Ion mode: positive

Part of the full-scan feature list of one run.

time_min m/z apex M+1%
0.04 115.966 5.1e0 -
0.07 139.966 1.3e1 -
0.08 145.931 2.1e1 -
0.10 142.963 1.5e1 -
0.10 184.979 4.2e0 -
0.11 391.281 6.1e0 -
0.13 140.993 6.9e0 -
0.14 137.965 6.1e0 -
0.14 115.963 6.1e0 -
0.14 156.969 7.1e0 -
0.14 107.951 5.1e0 -
0.15 117.934 1.9e1 -
0.15 112.964 9.3e0 -
0.16 114.070 6.1e0 -
0.17 140.958 6.1e0 -
0.18 158.005 1.4e1 -
0.19 115.968 7.4e0 -
0.19 186.957 3.1e1 -
0.19 139.015 5.1e0 -
0.20 135.947 9.1e0 -
0.21 118.948 8.6e0 -
0.21 130.006 6.1e0 -
0.23 149.049 5.7e0 -
0.24 112.957 1.4e1 -
0.25 145.935 3.0e1 -
0.25 114.971 1.0e1 -
0.25 101.964 5.9e0 -
0.25 118.943 9.1e0 -
0.27 128.953 3.5e1 -
0.27 117.940 2.0e1 -
0.28 135.945 1.5e1 -
0.28 107.953 7.1e0 -
0.29 195.917 6.1e0 -
0.30 159.960 8.1e0 -
0.30 111.030 6.1e0 -
0.33 143.961 2.0e1 -
0.34 135.947 1.1e1 -
0.34 149.953 1.0e1 -
0.34 156.964 8.1e0 -
0.35 163.943 9.1e0 -
0.35 130.006 5.1e0 -
0.36 114.073 8.1e0 -
0.37 139.966 2.1e1 -
0.40 117.936 1.9e1 -
0.42 114.975 1.0e1 -
0.43 159.964 1.3e1 -
0.43 135.944 1.3e1 -
0.44 128.956 3.5e1 -
0.48 408.781 8.1e0 -
0.50 146.940 1.0e1 -
0.51 113.966 4.7e1 -
0.52 163.092 7.1e0 -
0.52 143.960 2.5e1 -
0.52 115.968 6.1e0 -
0.53 153.951 5.1e0 -
0.55 145.930 2.2e1 -
0.58 163.945 5.1e0 -
0.59 117.935 2.3e1 -
0.60 114.074 5.1e0 -
0.63 128.952 4.0e1 -
0.63 131.932 4.6e0 -
0.64 258.886 1.4e1 -
0.64 184.984 5.1e0 -
0.66 130.967 3.5e1 -
0.67 118.947 1.1e1 -
0.68 112.115 6.8e0 -
0.70 327.901 4.7e1 -
0.70 452.904 3.8e1 -
0.70 152.039 3.1e1 -
0.70 497.909 3.0e1 -
0.71 100.026 4.6e1 -
0.71 555.855 4.5e1 -
0.71 498.900 3.6e1 -
0.71 133.002 3.4e1 -
0.71 870.822 3.0e1 -
0.71 123.041 2.9e1 -
0.71 417.867 2.4e1 -
0.71 116.989 1.9e1 -
0.71 110.681 1.7e1 -
0.72 129.027 4.7e1 -
0.72 130.024 3.0e1 -
0.72 680.823 2.7e1 -
0.72 117.950 2.1e1 -
0.72 788.804 1.1e1 -
0.73 300.899 4.7e1 -
0.73 841.878 7.9e0 -
0.74 263.932 4.4e1 -
0.84 116.037 3.2e1 -
0.93 1580.001 3.5e1 -
0.93 115.040 3.5e1 -
0.94 1569.482 3.2e1 -
0.94 927.274 3.1e1 -
0.94 1125.331 3.0e1 -
0.95 1921.086 4.6e1 -
0.95 541.143 4.0e1 -
0.95 677.182 3.9e1 -
0.95 708.198 3.9e1 -
0.95 360.155 3.3e1 -
0.95 475.181 3.0e1 -
0.95 106.051 3.0e1 -
0.96 558.087 3.5e1 -
0.96 696.223 3.2e1 62
0.96 133.063 2.7e1 -
0.96 185.009 3.6e1 -
0.96 455.122 2.7e1 -
0.97 382.723 4.0e1 -
0.97 1142.258 2.2e1 -
0.99 861.133 4.5e1 -
0.99 799.120 4.3e1 -
0.99 455.018 4.2e1 -
0.99 509.025 2.0e1 -
1.00 519.005 3.0e1 -
1.00 874.086 3.0e1 -
1.01 839.135 2.0e1 -
1.01 264.019 2.4e1 -
1.01 343.121 2.3e1 -
1.02 366.110 3.4e1 -
1.02 477.169 1.9e1 -
1.02 1679.259 1.4e1 -
1.02 973.056 8.4e0 -
1.03 163.061 1.8e1 -
1.04 414.051 2.8e1 -
1.04 805.158 2.3e1 -
1.04 838.127 2.1e1 -
1.04 494.008 1.6e1 -
1.05 577.106 1.5e1 -
1.05 152.062 6.1e0 -
1.06 435.017 1.3e1 -
1.07 433.016 2.0e1 -
1.07 496.014 7.1e0 -
1.08 113.027 1.3e1 -
1.08 185.004 1.2e1 -
1.08 378.008 8.1e0 -
1.09 163.065 1.0e1 -
1.10 169.012 3.3e1 -
1.10 113.965 1.5e1 -
1.10 434.003 9.1e0 -
1.11 247.968 6.1e0 -
1.12 143.033 1.9e1 -
1.12 531.070 2.0e1 -
1.13 368.015 2.0e1 -
1.13 448.156 1.2e1 -
1.15 439.029 7.1e0 -
1.17 139.038 2.5e1 -
1.17 494.015 1.5e1 -
1.18 111.044 1.9e1 -
1.18 363.002 3.5e1 -
1.18 275.997 3.1e1 -
1.18 265.010 1.2e1 -
1.19 130.970 1.1e1 -
1.19 102.058 6.1e0 -
1.20 130.054 3.0e1 -
1.20 721.070 1.4e1 -
1.21 113.023 1.1e1 -
1.23 116.071 6.1e0 -
1.23 131.052 5.8e0 -
1.23 275.993 3.6e1 -
1.23 150.075 7.1e0 -
1.23 110.008 6.1e0 -
1.26 114.969 8.9e0 -
1.27 117.931 6.1e0 -
1.28 396.039 2.8e1 -
1.28 147.074 1.3e1 -
1.29 101.022 1.5e1 -
1.29 141.014 5.1e0 -
1.29 380.012 5.1e0 -
1.29 460.205 4.2e1 -
1.30 109.031 5.7e0 -
1.31 136.066 3.5e1 -
1.31 115.038 1.7e1 -
1.31 476.007 5.1e0 -
1.32 136.062 3.9e1 -
1.32 189.040 2.2e1 -
1.32 112.052 2.2e1 -
1.32 130.089 1.9e1 -
1.32 337.102 1.3e1 -
1.33 124.041 3.7e1 -
1.33 495.982 6.1e0 -
1.34 104.108 3.7e1 -
1.37 113.965 2.3e1 -
1.37 130.965 1.7e1 -
1.37 495.012 1.2e1 -
1.37 161.052 7.1e0 -
1.38 158.963 3.0e1 -
1.39 134.040 1.8e1 -
1.40 101.028 9.1e0 -
1.40 104.054 2.8e1 -
1.40 246.986 1.8e1 -
1.40 363.026 4.1e0 -
1.41 123.057 1.8e1 -
1.41 308.095 1.7e1 -
1.41 435.971 1.5e1 -
1.42 147.031 6.4e0 -
1.42 445.974 5.1e0 -
1.42 360.996 5.1e0 -
1.43 175.024 1.6e1 -
1.43 314.971 1.2e1 -
1.44 130.048 2.1e1 -
1.44 257.952 1.0e1 -
1.45 143.038 3.1e1 -
